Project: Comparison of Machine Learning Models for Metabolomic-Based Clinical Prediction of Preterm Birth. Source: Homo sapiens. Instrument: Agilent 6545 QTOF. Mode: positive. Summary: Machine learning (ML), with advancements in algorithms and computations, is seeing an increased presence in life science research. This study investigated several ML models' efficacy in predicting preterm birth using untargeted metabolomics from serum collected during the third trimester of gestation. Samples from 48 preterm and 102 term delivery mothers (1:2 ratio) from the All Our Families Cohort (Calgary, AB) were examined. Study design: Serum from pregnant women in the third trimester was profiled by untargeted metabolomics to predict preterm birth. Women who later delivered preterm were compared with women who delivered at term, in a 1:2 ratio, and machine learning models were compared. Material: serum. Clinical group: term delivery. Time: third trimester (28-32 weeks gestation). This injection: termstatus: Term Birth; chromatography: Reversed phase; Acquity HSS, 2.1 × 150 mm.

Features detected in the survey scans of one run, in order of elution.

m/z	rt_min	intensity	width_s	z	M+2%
254.138	3.39	1.3e3	13	-	-
349.138	3.39	1.0e3	6	-	-
298.095	3.39	7.8e2	4	-	-
194.079	3.40	1.2e3	6	-	-
368.152	3.40	1.1e3	7	-	-
249.156	3.40	9.1e2	4	-	-
120.080	3.40	3.0e3	4	-	-
316.162	3.40	8.0e2	6	-	-
233.089	3.41	1.0e3	4	-	-
139.051	3.41	5.7e3	3	-	-
293.146	3.41	4.5e3	6	-	-
256.175	3.41	4.3e3	3	1	-
323.100	3.41	3.5e3	3	1	-
363.302	3.41	1.1e3	4	-	-
139.553	3.41	7.9e2	3	-	-
277.107	3.42	1.0e3	3	-	-
182.156	3.42	8.8e2	4	-	-
201.109	3.42	3.3e3	6	-	-
219.053	3.42	2.6e3	4	-	-
89.059	3.42	1.4e3	3	-	-
117.091	3.42	9.6e2	3	-	-
87.028	3.43	1.7e3	3	-	-
73.064	3.43	1.6e3	3	-	-
145.017	3.43	9.7e2	3	-	-
285.148	3.43	9.0e2	4	-	-
133.051	3.43	8.4e2	3	-	-
104.518	3.43	8.0e2	5	-	-
166.084	3.43	4.7e3	5	1	-
569.291	3.43	2.3e3	3	1	-
126.091	3.43	7.9e2	4	-	-
111.044	3.44	4.9e3	3	-	-
167.001	3.44	3.6e3	3	-	-
173.018	3.44	3.3e3	3	-	-
208.094	3.44	2.2e3	6	-	-
211.057	3.44	1.1e3	5	-	-
241.154	3.44	9.5e2	5	-	-
287.145	3.44	8.4e2	9	-	-
294.146	3.44	8.1e2	6	-	-
172.133	3.44	7.9e2	3	-	-
117.102	3.45	4.1e3	4	-	-
247.114	3.45	1.3e3	10	-	-
271.078	3.45	1.1e3	11	-	-
267.132	3.45	1.9e3	4	-	-
693.366	3.45	1.8e3	3	1	-
152.081	3.45	1.5e3	4	-	-
346.172	3.45	1.2e3	2	-	-
485.245	3.45	8.7e2	4	-	-
200.128	3.46	4.7e3	3	1	-
542.293	3.46	4.6e3	3	1	-
478.250	3.46	2.8e3	5	1	-
195.063	3.46	1.8e3	5	-	-
221.169	3.46	1.5e3	3	2	-
294.094	3.46	1.3e3	3	-	-
379.182	3.47	4.3e3	3	1	-
143.072	3.47	3.6e3	4	-	-
394.232	3.47	3.2e3	11	1	-
117.057	3.47	2.8e3	3	-	-
160.075	3.47	1.9e3	3	-	-
297.091	3.47	1.8e3	4	-	-
302.146	3.47	1.8e3	3	-	-
91.054	3.47	1.6e3	4	-	-
135.055	3.47	1.3e3	4	-	-
316.095	3.47	9.3e2	3	-	-
462.219	3.47	8.5e2	9	-	-
390.198	3.47	4.1e3	5	1	-
409.187	3.47	3.5e3	3	1	-
130.065	3.47	3.4e3	4	1	-
249.061	3.47	2.7e3	4	-	-
142.065	3.47	2.2e3	3	-	-
115.054	3.47	2.0e3	3	-	-
203.053	3.47	1.5e3	5	-	-
289.048	3.47	1.3e3	4	-	-
122.025	3.47	8.7e2	5	-	-
431.225	3.48	4.3e3	3	-	-
257.098	3.48	3.6e3	7	-	-
507.248	3.48	1.3e3	8	1	-
492.229	3.48	1.2e3	3	-	-
271.114	3.48	4.3e3	9	1	-
266.099	3.48	3.1e3	3	-	-
301.124	3.48	2.1e3	6	-	-
349.145	3.48	1.5e3	3	-	-
432.221	3.48	9.8e2	2	-	-
596.313	3.48	9.8e2	4	-	-
707.345	3.48	7.9e2	5	1	-
238.106	3.49	1.8e3	11	-	-
178.133	3.50	4.3e3	5	-	-
346.180	3.50	2.0e3	4	-	-
515.282	3.50	1.7e3	3	1	-
317.119	3.50	8.2e2	5	-	-
200.089	3.50	6.7e3	4	1	-
464.235	3.50	3.1e3	3	1	-
161.065	3.50	1.3e3	3	-	-
197.128	3.50	1.1e3	6	-	-
289.124	3.51	4.7e3	4	1	-
136.074	3.51	1.2e3	4	-	-
114.091	3.51	3.5e3	3	-	-
299.110	3.51	1.0e3	8	-	-
372.188	3.52	4.9e3	16	-	-
172.052	3.52	2.7e3	3	1	34
209.137	3.52	1.3e3	3	-	-
